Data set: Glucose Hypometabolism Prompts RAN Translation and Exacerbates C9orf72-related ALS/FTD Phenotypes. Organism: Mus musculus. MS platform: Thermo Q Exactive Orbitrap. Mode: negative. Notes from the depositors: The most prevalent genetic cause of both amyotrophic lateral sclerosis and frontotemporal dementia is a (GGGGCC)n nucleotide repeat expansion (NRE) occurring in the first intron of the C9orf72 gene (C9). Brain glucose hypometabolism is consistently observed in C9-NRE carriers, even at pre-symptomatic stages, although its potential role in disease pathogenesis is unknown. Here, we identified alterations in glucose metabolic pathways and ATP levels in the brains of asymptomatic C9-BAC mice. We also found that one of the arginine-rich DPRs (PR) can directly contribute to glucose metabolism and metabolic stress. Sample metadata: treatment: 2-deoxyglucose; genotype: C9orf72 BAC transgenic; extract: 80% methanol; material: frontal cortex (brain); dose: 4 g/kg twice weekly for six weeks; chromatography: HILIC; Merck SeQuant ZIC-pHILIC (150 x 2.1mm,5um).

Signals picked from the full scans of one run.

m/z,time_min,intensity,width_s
211.001,10.20,2.4e5,11
156.005,10.20,8.4e4,84
771.061,10.20,8.0e4,12
243.038,10.20,5.7e4,9
179.035,10.20,5.5e4,122
207.030,10.20,5.0e4,6
114.936,10.22,1.9e5,154
101.072,10.22,7.9e4,8
118.023,10.22,5.4e4,47
125.035,10.24,2.4e5,14
124.022,10.24,2.2e5,6
307.066,10.24,9.1e4,13
106.981,10.24,9.1e4,5
936.601,10.24,9.0e4,11
335.095,10.24,8.5e4,11
166.044,10.24,8.4e4,19
188.056,10.24,7.5e4,11
937.101,10.24,3.4e4,6
308.032,10.24,3.1e4,8
122.025,10.26,2.0e5,24
205.071,10.26,1.5e5,13
118.918,10.26,1.3e5,9
163.025,10.26,1.1e5,15
811.587,10.26,1.0e5,9
128.007,10.26,9.4e4,8
249.124,10.26,8.2e4,11
253.013,10.26,7.2e4,7
144.823,10.26,6.9e4,15
286.978,10.28,1.1e5,17
145.074,10.28,1.1e5,12
376.032,10.28,3.2e4,12
874.594,10.28,3.0e4,8
999.108,10.30,1.7e5,9
273.000,10.30,8.2e4,19
127.897,10.30,7.6e4,23
239.140,10.30,6.6e4,8
126.040,10.30,3.7e4,13
253.021,10.30,2.9e4,8
938.099,10.30,2.2e4,8
124.000,10.32,3.2e5,15
250.020,10.32,2.6e5,13
145.109,10.32,1.8e5,18
937.601,10.32,8.3e4,9
102.051,10.32,7.7e4,13
81.953,10.32,3.2e4,12
808.157,10.32,2.2e4,8
403.555,10.34,2.4e5,17
125.900,10.34,1.0e5,23
396.018,10.34,5.1e4,19
808.118,10.34,4.9e4,12
294.993,10.36,2.6e5,24
123.993,10.36,2.2e5,5
281.996,10.36,6.6e4,18
139.015,10.36,6.4e4,53
102.061,10.36,4.9e4,6
123.020,10.38,1.6e5,37
290.088,10.38,1.4e5,9
293.997,10.38,8.0e4,8
164.000,10.38,7.9e4,19
269.014,10.38,7.2e4,6
221.984,10.38,6.2e4,21
113.048,10.38,5.8e4,10
558.127,10.38,4.9e4,7
415.102,10.40,3.0e5,12
115.003,10.40,3.0e5,21
254.033,10.40,9.6e4,17
116.934,10.40,9.2e4,124
266.070,10.40,8.5e4,11
324.015,10.40,8.1e4,10
125.047,10.40,6.7e4,13
151.051,10.40,6.5e4,55
122.033,10.40,4.1e4,29
300.028,10.40,3.7e4,10
92.975,10.40,3.4e4,13
171.139,10.42,7.8e4,131
168.043,10.42,7.7e4,12
141.019,10.42,7.2e4,25
170.046,10.42,6.4e4,19
179.035,10.42,6.3e4,41
305.081,10.42,5.6e4,10
334.045,10.42,5.1e4,12
346.990,10.42,3.8e4,21
119.976,10.42,3.7e4,14
278.089,10.42,3.7e4,18
119.039,10.42,3.7e4,10
199.001,10.44,2.6e5,12
256.049,10.44,2.1e5,30
125.900,10.44,1.2e5,19
364.091,10.44,1.1e5,17
166.029,10.44,7.2e4,10
402.100,10.44,5.6e4,10
490.049,10.44,4.2e4,8
697.094,10.44,3.6e4,8
128.046,10.44,3.2e4,21
152.071,10.44,3.2e4,10
357.939,10.44,2.5e4,8
129.031,10.44,2.5e4,7
166.975,10.46,1.1e5,10
500.125,10.46,5.5e4,10
401.946,10.46,4.4e4,12
130.039,10.46,3.7e4,29
214.832,10.46,3.2e4,14
202.072,10.46,3.0e4,24
248.059,10.46,2.7e4,8
245.114,10.46,2.6e4,13
329.124,10.46,2.4e4,13
314.018,10.48,2.1e5,19
315.050,10.48,1.3e5,17
173.082,10.48,6.8e4,19
165.067,10.48,4.4e4,47
99.020,10.48,4.4e4,44
122.976,10.48,4.2e4,21
263.040,10.48,4.1e4,8
168.030,10.48,3.7e4,25
212.835,10.48,3.6e4,14
150.019,10.48,3.3e4,18
203.056,10.48,3.0e4,17
113.061,10.48,3.0e4,8
132.982,10.48,2.9e4,16
116.928,10.48,2.8e4,15
264.109,10.50,9.0e4,11
207.030,10.50,5.4e4,10
418.000,10.50,4.0e4,6
130.957,10.50,3.9e4,7
149.944,10.50,3.7e4,13
100.040,10.50,3.3e4,18
237.008,10.50,3.2e4,13
419.956,10.50,3.0e4,7
136.991,10.52,1.4e5,149
263.070,10.52,1.3e5,12
194.906,10.52,1.3e5,19
116.046,10.52,7.3e4,10
143.046,10.52,5.3e4,25
215.056,10.52,3.3e4,17
141.056,10.52,2.9e4,17
115.015,10.52,2.7e4,12
175.061,10.52,2.7e4,17
124.991,10.52,2.7e4,10
139.040,10.52,2.1e4,12
113.036,10.54,3.5e5,12
299.969,10.54,2.3e5,14
298.971,10.54,2.1e5,14
375.949,10.54,2.0e5,15
305.062,10.54,1.6e5,10
319.026,10.54,1.5e5,15
201.025,10.54,1.5e5,28
240.051,10.54,1.2e5,10
787.115,10.54,1.1e5,10
187.061,10.54,8.4e4,31
169.098,10.54,5.1e4,32
378.097,10.54,4.8e4,8
120.012,10.54,4.8e4,29
189.077,10.54,4.7e4,24
157.062,10.54,4.0e4,29
266.051,10.54,3.6e4,6
109.029,10.54,3.5e4,17
132.043,10.54,3.4e4,8
250.056,10.54,3.1e4,12
315.022,10.54,3.0e4,8
99.045,10.54,3.0e4,6
213.049,10.54,2.8e4,6
256.060,10.54,2.8e4,5
152.046,10.54,2.3e4,10
277.086,10.56,2.6e5,37
323.073,10.56,2.5e5,10
235.953,10.56,2.4e5,16
321.082,10.56,2.0e5,11
305.011,10.56,1.3e5,11
401.057,10.56,1.3e5,11
184.061,10.56,9.8e4,35
95.025,10.56,6.5e4,21
248.041,10.56,5.9e4,8
313.931,10.56,5.4e4,11
154.947,10.56,4.5e4,22
144.006,10.56,4.0e4,34
589.092,10.56,3.5e4,6
320.062,10.56,3.5e4,7
199.170,10.56,3.3e4,48
117.075,10.56,3.0e4,19
185.045,10.56,2.9e4,23
336.105,10.56,2.9e4,11
218.006,10.56,2.9e4,20
73.570,10.56,2.7e4,7
158.126,10.56,2.7e4,12
191.028,10.56,2.2e4,6
540.053,10.58,1.6e5,12
232.979,10.58,1.6e5,16
381.031,10.58,1.2e5,15
174.992,10.58,7.7e4,22
110.976,10.58,7.4e4,10
173.957,10.58,6.2e4,17
174.954,10.58,4.8e4,16
384.049,10.58,3.5e4,6
86.025,10.58,3.2e4,27
161.056,10.58,3.1e4,12
170.082,10.58,3.1e4,15
160.061,10.58,2.9e4,23
172.061,10.58,2.2e4,12
270.101,10.60,1.6e5,28
161.045,10.60,1.6e5,30
360.010,10.60,1.4e5,10
253.031,10.60,1.0e5,16
282.033,10.60,9.2e4,10
417.126,10.60,6.4e4,8
226.096,10.60,4.4e4,13
347.025,10.60,4.2e4,10
523.154,10.60,2.7e4,5
236.953,10.60,2.7e4,7
256.236,10.60,2.6e4,12
191.039,10.60,2.4e4,16
353.021,10.62,2.7e5,9
367.105,10.62,2.6e5,7
359.119,10.62,2.2e5,7
231.098,10.62,1.7e5,22
379.068,10.62,1.4e5,11
242.051,10.62,1.4e5,10
366.108,10.62,8.3e4,7
214.058,10.62,8.0e4,9
370.099,10.62,7.5e4,7
365.036,10.62,6.5e4,12
225.017,10.62,4.4e4,10
378.072,10.62,3.7e4,9
150.056,10.62,3.3e4,21
171.020,10.62,2.4e4,5
125.043,10.62,2.4e4,16
265.020,10.62,2.3e4,10
115.051,10.62,2.3e4,17
394.111,10.64,3.1e5,7
440.155,10.64,2.4e5,9
99.006,10.64,2.0e5,22
296.051,10.64,1.5e5,7
361.045,10.64,1.5e5,13
388.065,10.64,9.4e4,7
237.124,10.64,7.2e4,31
295.078,10.64,4.8e4,5
438.984,10.64,4.5e4,7
166.054,10.64,3.8e4,15
78.958,10.64,2.6e4,5
148.061,10.64,2.6e4,9
123.902,10.66,2.9e5,49
278.051,10.66,2.2e5,13
101.061,10.66,5.8e4,57
465.990,10.66,5.1e4,9
138.056,10.66,3.0e4,16
397.994,10.66,2.5e4,18
429.104,10.68,2.9e5,9
451.086,10.68,8.4e4,10
190.051,10.68,7.1e4,13
215.046,10.68,5.1e4,11
186.016,10.68,4.9e4,12
356.103,10.68,4.9e4,9
256.991,10.68,3.1e4,19
312.025,10.68,2.5e4,7
135.050,10.68,2.5e4,21
214.059,10.70,9.4e4,7
556.164,10.70,6.7e4,11
131.090,10.72,6.2e4,50
698.078,10.72,5.0e4,8
89.046,10.72,4.5e4,23
277.050,10.72,4.4e4,6
179.045,10.72,3.9e4,25
187.008,10.72,3.8e4,18
272.007,10.74,2.0e5,8
288.909,10.74,1.9e5,10
232.924,10.74,9.1e4,12
275.054,10.74,8.8e4,11
364.984,10.74,7.5e4,16
274.004,10.74,7.4e4,8
287.911,10.74,6.3e4,8
278.999,10.74,5.6e4,10
332.059,10.74,5.5e4,10
108.045,10.74,5.3e4,52
241.897,10.74,4.4e4,7
261.075,10.74,4.3e4,7
279.997,10.74,4.3e4,10
155.071,10.74,4.0e4,39
357.067,10.74,3.1e4,7
87.045,10.74,2.7e4,19
123.045,10.76,3.1e5,12
454.170,10.76,2.8e5,8
83.014,10.76,1.4e5,13
181.966,10.76,1.2e5,10
292.084,10.76,1.0e5,8
285.986,10.76,9.8e4,8
321.130,10.76,8.8e4,15
100.012,10.76,7.7e4,12
346.991,10.76,7.5e4,12
192.958,10.76,7.2e4,19
182.012,10.76,6.7e4,6
105.032,10.76,6.6e4,10
248.054,10.76,5.9e4,13
223.997,10.76,5.7e4,12
299.102,10.76,5.6e4,7
303.997,10.76,5.6e4,8
195.811,10.76,4.7e4,13
183.035,10.76,4.7e4,7
96.966,10.76,4.5e4,5
183.963,10.76,4.4e4,7
344.075,10.76,4.3e4,10
200.056,10.76,4.2e4,12
336.898,10.76,3.8e4,7
329.965,10.76,3.5e4,5
116.035,10.78,3.3e5,112
227.005,10.78,2.8e5,11
131.082,10.78,2.7e5,8
140.012,10.78,2.4e5,10
136.863,10.78,2.0e5,16
226.981,10.78,1.8e5,11
72.009,10.78,1.8e5,11
217.063,10.78,1.8e5,6
226.905,10.78,1.6e5,11
167.836,10.78,1.6e5,11
181.038,10.78,1.3e5,8
250.093,10.78,1.2e5,8
479.237,10.78,1.1e5,6
297.073,10.78,1.1e5,7
161.994,10.78,1.0e5,10
315.876,10.78,9.0e4,11
246.020,10.78,8.4e4,8
212.062,10.78,8.4e4,8
142.009,10.78,8.4e4,8
72.993,10.78,8.3e4,37
239.899,10.78,7.7e4,7
237.902,10.78,6.6e4,7
118.969,10.78,6.4e4,23
176.056,10.78,5.7e4,29
229.084,10.78,5.4e4,13
304.048,10.78,5.3e4,8
413.080,10.78,4.8e4,6
218.030,10.78,4.3e4,23
96.922,10.78,4.3e4,10
431.141,10.78,4.1e4,7
150.002,10.78,3.4e4,28
275.091,10.80,3.1e5,8
92.928,10.80,3.1e5,12
210.065,10.80,2.5e5,8
134.894,10.80,2.5e5,14
313.880,10.80,2.4e5,10
94.925,10.80,1.9e5,12
244.023,10.80,1.8e5,11
212.928,10.80,1.8e5,10
169.834,10.80,1.7e5,10
96.987,10.80,1.4e5,14
246.057,10.80,1.4e5,16
245.006,10.80,1.3e5,11
228.981,10.80,1.2e5,12
330.918,10.80,1.2e5,11
152.996,10.80,1.1e5,14
136.891,10.80,1.0e5,13
269.014,10.80,9.8e4,11
203.011,10.80,8.6e4,8
130.014,10.80,7.9e4,14
96.966,10.80,7.8e4,11
214.996,10.80,7.8e4,10
190.007,10.80,7.6e4,31
208.002,10.80,6.7e4,10
125.001,10.80,6.6e4,12
365.002,10.80,6.2e4,8
228.902,10.80,6.0e4,8
108.902,10.80,5.7e4,8
103.003,10.80,5.5e4,14
96.944,10.80,5.2e4,13
226.529,10.80,4.5e4,7
138.860,10.80,4.4e4,13
365.999,10.80,4.4e4,8
166.022,10.80,3.4e4,7
252.941,10.80,3.2e4,8
115.015,10.80,2.9e4,25
94.990,10.82,3.5e5,13
318.076,10.82,3.4e5,8
310.881,10.82,2.7e5,10
71.014,10.82,2.2e5,12
311.883,10.82,2.1e5,11
307.114,10.82,2.0e5,11
316.878,10.82,1.9e5,10
163.025,10.82,1.6e5,7
228.984,10.82,1.2e5,8
140.071,10.82,9.3e4,41
127.003,10.82,8.7e4,108
176.826,10.82,8.5e4,8
240.112,10.82,8.5e4,10
210.033,10.82,7.9e4,20
131.957,10.82,5.9e4,6
247.004,10.82,5.4e4,11
208.996,10.82,4.3e4,7
139.051,10.82,3.8e4,41
414.081,10.82,3.7e4,5
390.981,10.84,1.7e5,13
378.104,10.84,1.4e5,10
259.093,10.84,1.4e5,10
312.877,10.84,8.4e4,10
561.111,10.84,8.2e4,10
88.988,10.84,7.5e4,18
323.091,10.84,6.0e4,13
153.019,10.84,5.8e4,31
172.001,10.84,5.7e4,19
154.051,10.84,4.8e4,52
172.025,10.84,4.7e4,14
139.007,10.84,4.4e4,37
89.002,10.84,4.0e4,7
